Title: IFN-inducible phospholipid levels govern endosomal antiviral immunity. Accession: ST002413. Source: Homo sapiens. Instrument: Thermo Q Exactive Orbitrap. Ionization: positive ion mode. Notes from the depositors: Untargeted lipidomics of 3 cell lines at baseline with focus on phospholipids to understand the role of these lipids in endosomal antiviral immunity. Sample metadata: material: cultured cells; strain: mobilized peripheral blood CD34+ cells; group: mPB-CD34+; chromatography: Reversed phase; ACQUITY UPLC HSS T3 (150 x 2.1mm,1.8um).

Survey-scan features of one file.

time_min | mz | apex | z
3.48 | 132.1332 | 1.6e4 | -
3.48 | 185.0858 | 7.7e3 | -
3.48 | 126.0913 | 7.4e3 | -
3.48 | 171.1323 | 7.4e3 | -
3.48 | 199.1330 | 6.5e3 | -
3.51 | 169.1774 | 6.2e3 | -
3.51 | 367.2383 | 4.8e4 | -
3.51 | 176.1435 | 9.4e3 | -
3.51 | 239.9778 | 8.2e3 | -
3.51 | 151.0868 | 6.4e3 | -
3.55 | 312.2533 | 7.9e3 | -
3.55 | 141.0915 | 7.6e3 | -
3.55 | 344.9847 | 7.1e3 | -
3.57 | 256.2272 | 7.5e3 | -
3.58 | 363.9551 | 7.1e3 | -
3.58 | 198.0440 | 6.7e3 | -
3.61 | 300.2019 | 7.6e3 | -
3.61 | 263.2371 | 6.5e3 | -
3.61 | 281.2112 | 6.0e3 | -
3.61 | 126.0914 | 5.9e3 | -
3.63 | 141.1336 | 1.2e4 | -
3.64 | 238.2280 | 6.8e3 | -
3.64 | 204.1749 | 6.4e3 | -
3.66 | 276.2688 | 6.1e3 | -
3.67 | 151.1232 | 6.7e3 | -
3.67 | 169.0861 | 6.3e3 | -
3.69 | 272.2585 | 8.0e4 | 1
3.70 | 330.3116 | 9.2e3 | -
3.70 | 198.1605 | 8.0e3 | -
3.70 | 235.2014 | 6.3e3 | -
3.72 | 426.3427 | 1.2e4 | -
3.73 | 240.2323 | 7.2e4 | 1
3.73 | 401.3496 | 2.7e4 | -
3.73 | 272.2221 | 6.3e3 | -
3.75 | 204.0525 | 9.9e3 | -
3.75 | 127.1276 | 8.8e3 | -
3.76 | 327.1003 | 6.4e4 | -
3.76 | 442.3312 | 5.1e4 | -
3.76 | 352.1528 | 4.9e4 | -
3.76 | 406.1329 | 2.9e4 | -
3.76 | 406.1934 | 2.3e4 | -
3.76 | 447.1095 | 1.7e4 | -
3.76 | 405.1349 | 1.6e4 | -
3.76 | 446.1120 | 1.2e4 | -
3.76 | 409.1032 | 1.2e4 | -
3.76 | 213.1852 | 9.1e3 | -
3.76 | 169.0973 | 6.7e3 | -
3.76 | 171.1017 | 6.3e3 | -
3.76 | 208.1334 | 6.1e3 | -
3.76 | 188.1283 | 5.9e3 | -
3.78 | 431.0856 | 4.2e4 | -
3.78 | 351.1190 | 3.0e4 | -
3.78 | 244.1395 | 2.9e4 | -
3.78 | 446.1617 | 2.2e4 | -
3.78 | 387.1624 | 1.9e4 | -
3.78 | 393.1293 | 1.7e4 | -
3.78 | 302.1964 | 1.6e4 | -
3.78 | 211.1936 | 1.2e4 | -
3.78 | 239.2249 | 1.0e4 | -
3.78 | 369.0852 | 9.8e3 | -
3.78 | 185.1175 | 7.0e3 | -
3.78 | 306.2043 | 6.5e3 | -
3.78 | 139.0503 | 6.1e3 | -
3.78 | 155.2079 | 6.0e3 | -
3.78 | 132.1805 | 5.9e3 | -
3.79 | 548.2618 | 1.3e4 | -
3.79 | 546.3738 | 8.8e3 | -
3.79 | 283.2268 | 7.9e3 | -
3.79 | 277.2163 | 7.4e3 | -
3.81 | 141.1329 | 1.2e4 | -
3.82 | 142.9913 | 7.7e3 | -
3.85 | 516.2085 | 6.5e3 | -
3.85 | 520.3325 | 6.3e3 | -
3.85 | 421.3348 | 6.2e3 | -
3.87 | 157.0973 | 8.4e3 | -
3.88 | 445.2464 | 9.4e4 | 1
3.88 | 387.1930 | 6.7e4 | -
3.88 | 359.3268 | 1.5e4 | -
3.88 | 262.9070 | 1.5e4 | -
3.88 | 300.9135 | 1.1e4 | -
3.88 | 278.9314 | 9.2e3 | -
3.88 | 176.0232 | 8.4e3 | -
3.88 | 181.0330 | 7.8e3 | -
3.88 | 186.1854 | 7.8e3 | -
3.88 | 156.0092 | 6.7e3 | -
3.90 | 132.1342 | 1.5e4 | -
3.90 | 384.7720 | 1.2e4 | -
3.90 | 284.8889 | 8.1e3 | -
3.90 | 768.5358 | 6.2e3 | -
3.91 | 295.2269 | 7.9e3 | -
3.91 | 142.0350 | 7.4e3 | -
3.91 | 281.9425 | 7.1e3 | -
3.91 | 300.9739 | 6.1e3 | -
3.93 | 343.1317 | 1.1e4 | -
3.93 | 237.9901 | 8.0e3 | -
3.93 | 221.1174 | 6.2e3 | -
3.94 | 184.0569 | 7.6e3 | -
3.94 | 259.9610 | 6.7e3 | -
3.94 | 155.1002 | 6.0e3 | -
3.97 | 646.4737 | 8.4e3 | -
3.97 | 169.1775 | 7.8e3 | -
3.97 | 263.2370 | 7.3e3 | -
3.97 | 372.3193 | 6.6e3 | -
3.97 | 211.1442 | 6.4e3 | -
3.97 | 166.0977 | 6.0e3 | -
4.00 | 164.9302 | 6.1e4 | -
4.00 | 256.9605 | 8.6e3 | -
4.00 | 126.0915 | 7.5e3 | -
4.00 | 144.9823 | 6.6e3 | -
4.03 | 141.1334 | 1.1e4 | -
4.03 | 141.1460 | 5.9e3 | -
4.03 | 155.1476 | 1.8e4 | -
4.03 | 548.2620 | 1.6e4 | -
4.03 | 568.3870 | 9.3e3 | -
4.03 | 241.1796 | 7.2e3 | -
4.03 | 690.4990 | 6.7e3 | -
4.03 | 168.1578 | 6.4e3 | -
4.03 | 136.0216 | 6.2e3 | -
4.06 | 240.2323 | 7.4e4 | 1
4.06 | 401.3411 | 8.5e3 | -
4.06 | 169.1768 | 7.1e3 | -
4.09 | 602.4476 | 1.0e4 | -
4.09 | 166.0864 | 6.0e3 | -
4.09 | 186.9121 | 1.3e4 | -
4.09 | 152.1071 | 1.1e4 | -
4.09 | 180.0449 | 6.6e3 | -
4.12 | 197.1538 | 1.1e4 | -
4.12 | 237.2446 | 8.7e3 | -
4.12 | 169.1774 | 8.3e3 | -
4.12 | 205.1106 | 7.4e3 | -
4.12 | 156.0422 | 7.4e3 | -
4.12 | 180.9040 | 1.1e4 | -
4.12 | 237.1375 | 8.4e3 | -
4.12 | 127.1280 | 8.1e3 | -
4.12 | 524.3610 | 8.1e3 | -
4.12 | 136.0873 | 6.1e3 | -
4.12 | 215.1645 | 6.0e3 | -
4.15 | 558.4215 | 1.6e4 | -
4.15 | 327.0782 | 6.8e3 | -
4.15 | 290.2691 | 4.2e4 | 1
4.15 | 500.2623 | 1.0e4 | -
4.15 | 177.1388 | 6.6e3 | -
4.15 | 257.2670 | 6.2e3 | -
4.15 | 136.0758 | 6.1e3 | -
4.18 | 548.2621 | 1.4e4 | -
4.21 | 132.1333 | 1.8e4 | -
4.21 | 291.2432 | 1.3e4 | -
4.21 | 141.1433 | 1.1e4 | -
4.21 | 253.1802 | 6.6e3 | -
4.21 | 302.9742 | 6.0e3 | -
4.22 | 514.3954 | 1.7e4 | -
4.22 | 502.3478 | 8.6e3 | -
4.22 | 400.3507 | 6.8e3 | -
4.25 | 539.3461 | 1.4e4 | -
4.25 | 239.1642 | 7.8e3 | -
4.25 | 189.1387 | 6.6e3 | -
4.27 | 126.0915 | 7.1e3 | -
4.28 | 155.1483 | 1.8e4 | -
4.28 | 176.0232 | 5.9e3 | -
4.28 | 155.1007 | 5.9e3 | -
4.30 | 470.3692 | 2.1e4 | 1
4.30 | 225.1963 | 6.2e3 | -
4.31 | 589.3540 | 8.8e3 | -
4.31 | 207.1381 | 6.4e3 | -
4.31 | 446.2362 | 6.2e3 | -
4.33 | 214.1803 | 6.7e3 | -
4.34 | 240.9162 | 6.8e3 | -
4.36 | 426.3428 | 2.1e4 | -
4.36 | 141.1330 | 1.3e4 | -
4.36 | 223.1541 | 6.7e3 | -
4.36 | 156.0788 | 6.3e3 | -
4.36 | 155.2081 | 5.9e3 | -
4.37 | 275.2582 | 1.8e4 | -
4.37 | 237.2447 | 6.8e3 | -
4.37 | 232.1447 | 6.7e3 | -
4.37 | 372.3194 | 5.9e3 | -
4.39 | 169.1641 | 7.7e3 | -
4.39 | 127.1193 | 6.6e3 | -
4.40 | 168.1021 | 6.1e3 | -
4.42 | 270.3156 | 2.1e4 | -
4.42 | 155.1005 | 6.4e3 | -
4.43 | 319.2844 | 3.3e4 | -
4.43 | 247.0040 | 9.3e3 | -
4.43 | 163.1231 | 7.2e3 | -
4.43 | 136.0216 | 7.0e3 | -
4.43 | 164.1436 | 6.4e3 | -
4.45 | 357.1471 | 3.7e4 | 1
4.45 | 416.2677 | 3.1e4 | -
4.45 | 336.3109 | 2.9e4 | -
4.45 | 223.0638 | 2.6e4 | -
4.45 | 401.2071 | 1.2e4 | -
4.45 | 337.0751 | 1.2e4 | -
4.45 | 365.1362 | 1.1e4 | -
4.45 | 429.2893 | 8.0e3 | -
4.45 | 516.2082 | 6.1e3 | -
4.46 | 460.2940 | 3.9e4 | -
4.46 | 163.0755 | 3.1e4 | -
4.46 | 380.3372 | 2.0e4 | -
4.46 | 343.1542 | 1.8e4 | -
4.46 | 382.3165 | 1.7e4 | -
4.48 | 424.3635 | 2.4e4 | -
4.48 | 468.3898 | 2.3e4 | -
4.48 | 504.3204 | 2.1e4 | -
4.49 | 179.0353 | 2.1e4 | -
4.49 | 318.3004 | 1.6e4 | -
4.49 | 169.1773 | 8.5e3 | -
4.49 | 162.0089 | 7.2e3 | -
4.49 | 132.1807 | 6.8e3 | -
4.49 | 184.1333 | 6.6e3 | -
4.49 | 155.2081 | 6.2e3 | -
4.49 | 235.2016 | 6.2e3 | -
4.51 | 155.1490 | 1.9e4 | -
4.51 | 132.1343 | 1.6e4 | -
4.51 | 321.2637 | 8.4e3 | -
4.52 | 285.2902 | 8.1e3 | -
4.54 | 704.5145 | 6.5e3 | -
4.54 | 281.9426 | 6.1e3 | -
4.55 | 526.2780 | 3.0e4 | -
4.55 | 239.2006 | 1.0e4 | -
4.55 | 392.2877 | 9.0e3 | -
4.55 | 227.1755 | 6.3e3 | -
4.55 | 238.0361 | 6.0e3 | -
4.58 | 219.1744 | 9.3e3 | -
4.58 | 164.1436 | 6.1e3 | -
4.60 | 288.2535 | 2.4e4 | -
4.60 | 660.4892 | 1.5e4 | -
4.60 | 141.1341 | 1.1e4 | -
4.60 | 363.9550 | 9.2e3 | -
4.61 | 183.1494 | 6.5e3 | -
4.61 | 225.1964 | 5.9e3 | -
4.64 | 183.1941 | 6.6e3 | -
4.64 | 440.2679 | 4.1e4 | -
4.64 | 384.3342 | 7.8e3 | -
4.64 | 516.2087 | 7.1e3 | -
4.64 | 241.1795 | 6.8e3 | -
4.64 | 337.2123 | 6.7e3 | -
4.64 | 207.1381 | 5.9e3 | -
4.67 | 616.4634 | 2.0e4 | 1
4.67 | 223.0966 | 1.4e4 | -
4.67 | 708.4891 | 1.2e4 | -
4.67 | 302.2884 | 6.5e3 | -
4.67 | 235.1696 | 1.5e4 | -
4.67 | 568.3877 | 1.4e4 | -
4.67 | 495.4271 | 1.3e4 | -
4.67 | 141.0914 | 8.5e3 | -
4.70 | 155.1490 | 1.9e4 | -
4.70 | 612.4134 | 8.2e3 | -
4.70 | 225.1850 | 9.2e3 | -
4.70 | 151.0867 | 6.1e3 | -
4.70 | 171.1017 | 6.1e3 | -
4.73 | 572.4372 | 3.1e4 | 1
4.73 | 664.4634 | 1.5e4 | -
4.73 | 590.3991 | 1.0e4 | 2
4.73 | 132.1803 | 7.2e3 | -
4.73 | 181.1225 | 6.9e3 | -
4.73 | 139.0503 | 6.8e3 | -
4.73 | 241.0494 | 6.1e3 | -
4.73 | 183.1940 | 7.0e3 | -
4.73 | 189.1387 | 6.9e3 | -
4.73 | 155.2078 | 5.9e3 | -
4.76 | 568.8895 | 1.0e4 | -
4.76 | 223.1540 | 6.4e3 | -
4.76 | 335.1255 | 1.2e4 | -
4.76 | 576.2938 | 7.9e3 | -
4.76 | 241.0256 | 5.9e3 | -
4.79 | 313.1435 | 3.9e4 | 1
4.79 | 620.4370 | 1.8e4 | -
4.79 | 550.2780 | 1.7e4 | -
4.80 | 528.4109 | 4.1e4 | 1
4.80 | 524.3613 | 2.5e4 | 2
4.80 | 546.3744 | 2.2e4 | 2
4.80 | 132.0959 | 7.3e3 | -
4.80 | 503.3512 | 6.2e3 | -
4.82 | 366.2642 | 1.1e4 | -
4.82 | 362.9572 | 9.2e3 | -
4.82 | 129.1105 | 6.2e3 | -
4.83 | 468.3088 | 4.8e4 | -
4.83 | 526.2778 | 1.5e4 | -
4.83 | 1030.6886 | 1.2e4 | -
4.83 | 127.0869 | 9.5e3 | -
4.83 | 170.2266 | 8.3e3 | -
4.83 | 283.2268 | 7.6e3 | -
4.83 | 337.2124 | 7.1e3 | -
4.83 | 204.1748 | 6.9e3 | -
4.83 | 211.1442 | 6.4e3 | -
4.85 | 596.3561 | 1.3e4 | -
4.85 | 210.0843 | 1.1e4 | -
4.86 | 576.4110 | 2.1e4 | -
4.86 | 167.0340 | 1.7e4 | -
4.86 | 171.1016 | 8.0e3 | -
4.86 | 243.1192 | 6.5e3 | -
4.88 | 484.3847 | 4.0e4 | -
4.88 | 185.0216 | 7.2e3 | -
4.88 | 257.2671 | 6.6e3 | -
4.88 | 238.0359 | 6.5e3 | -
4.88 | 255.2064 | 6.1e3 | -
4.89 | 942.6358 | 3.8e4 | 1
4.89 | 570.3406 | 1.8e4 | -
4.89 | 986.6620 | 1.8e4 | 1
4.89 | 900.6158 | 1.3e4 | -
4.89 | 202.0004 | 6.7e3 | -
4.89 | 167.0485 | 6.6e3 | -
4.89 | 178.1591 | 6.0e3 | -
4.91 | 300.2898 | 6.6e4 | 1
4.91 | 502.3483 | 3.0e4 | 2
4.91 | 550.2778 | 1.4e4 | -
4.91 | 358.3427 | 1.1e4 | -
4.91 | 169.1774 | 7.1e3 | -
4.91 | 372.3194 | 6.6e3 | -
4.92 | 480.3352 | 4.8e4 | 2
4.92 | 371.1628 | 4.2e4 | 1
4.92 | 159.0418 | 2.8e4 | -
4.92 | 674.5045 | 8.4e3 | -
4.92 | 168.1020 | 6.2e3 | -
4.94 | 532.3847 | 2.4e4 | -
4.94 | 132.1809 | 8.5e3 | -
4.94 | 199.9954 | 7.5e3 | -
4.94 | 177.1388 | 6.9e3 | -
4.94 | 181.1223 | 6.2e3 | -
4.95 | 371.3268 | 1.0e5 | 1
4.95 | 898.6095 | 6.1e4 | 1
4.95 | 440.3583 | 5.3e4 | -
4.95 | 458.3218 | 4.7e4 | 2
4.95 | 268.2635 | 1.9e4 | -
4.95 | 183.1798 | 1.5e4 | -
4.95 | 235.2332 | 1.3e4 | -
4.95 | 443.3049 | 9.4e3 | -
4.95 | 317.1152 | 8.1e3 | -
4.95 | 387.1365 | 6.5e3 | -
4.95 | 155.2083 | 6.3e3 | -
4.95 | 246.2427 | 5.9e3 | -
4.97 | 610.3713 | 2.8e4 | -
4.97 | 221.2183 | 8.2e3 | -
4.97 | 251.2603 | 7.7e3 | -
4.97 | 305.1573 | 6.6e3 | -
4.98 | 132.1462 | 9.9e3 | -
4.98 | 325.2253 | 9.7e3 | -
4.98 | 241.1796 | 7.9e3 | -
4.98 | 214.1802 | 6.1e3 | -
5.00 | 267.1720 | 1.0e5 | 1
5.00 | 354.2767 | 2.0e4 | -
5.00 | 249.2484 | 9.4e3 | -
5.00 | 256.9605 | 7.5e3 | -
5.00 | 141.1460 | 6.7e3 | -
5.01 | 191.0704 | 5.4e4 | 1
5.01 | 500.2773 | 3.6e4 | -
5.01 | 399.2506 | 3.5e4 | -
5.01 | 488.3584 | 2.3e4 | -
5.01 | 412.3209 | 2.0e4 | 1
5.01 | 368.2924 | 2.0e4 | -
5.01 | 457.3037 | 2.0e4 | -
5.01 | 211.1095 | 1.8e4 | -
5.01 | 436.8105 | 1.5e4 | -
5.01 | 486.3581 | 1.3e4 | -
5.01 | 314.2690 | 7.1e3 | -
5.01 | 459.3251 | 6.9e3 | -
5.01 | 164.1436 | 6.5e3 | -
5.03 | 209.0810 | 8.7e4 | -
5.03 | 301.1412 | 5.6e4 | 1
5.03 | 205.0860 | 5.2e4 | -
5.03 | 528.2935 | 3.3e4 | -
5.03 | 242.2843 | 1.4e4 | -
5.03 | 190.0499 | 1.2e4 | -
5.03 | 153.0911 | 8.2e3 | -
5.03 | 205.1105 | 7.3e3 | -
5.04 | 396.3320 | 4.7e4 | -
5.04 | 311.2217 | 3.6e4 | -
5.04 | 496.3035 | 3.6e4 | -
5.04 | 328.2482 | 2.5e4 | -
5.04 | 255.1592 | 1.9e4 | -
5.04 | 299.2582 | 1.1e4 | -
5.04 | 718.5318 | 8.0e3 | -
5.04 | 213.1851 | 7.2e3 | -
5.04 | 142.1446 | 7.2e3 | -
5.04 | 129.1105 | 7.0e3 | -
5.04 | 168.1578 | 7.0e3 | -
5.04 | 142.0863 | 6.6e3 | -
5.06 | 468.3087 | 6.3e4 | 1
5.06 | 436.3087 | 2.4e4 | -
5.06 | 255.1955 | 1.2e4 | -
5.06 | 424.3636 | 6.7e3 | -
5.07 | 251.2007 | 1.5e4 | -
5.07 | 238.2279 | 6.1e3 | -
5.09 | 127.1267 | 1.4e4 | -
5.09 | 162.0088 | 6.3e3 | -
5.10 | 176.1395 | 3.4e4 | -
5.10 | 444.3320 | 3.1e4 | -
5.10 | 140.0683 | 7.2e3 | -
5.10 | 255.2065 | 7.0e3 | -
5.10 | 278.9313 | 6.7e3 | -
5.10 | 300.9134 | 6.4e3 | -
5.12 | 183.1825 | 1.8e4 | -
5.13 | 335.2792 | 3.8e4 | -
5.13 | 352.3057 | 2.8e4 | -
5.13 | 570.3404 | 1.9e4 | -
5.13 | 393.3323 | 1.9e4 | -
5.13 | 156.0788 | 1.0e4 | -
5.13 | 127.1279 | 1.0e4 | -
5.13 | 262.1501 | 8.8e3 | -
5.13 | 578.9033 | 8.5e3 | -
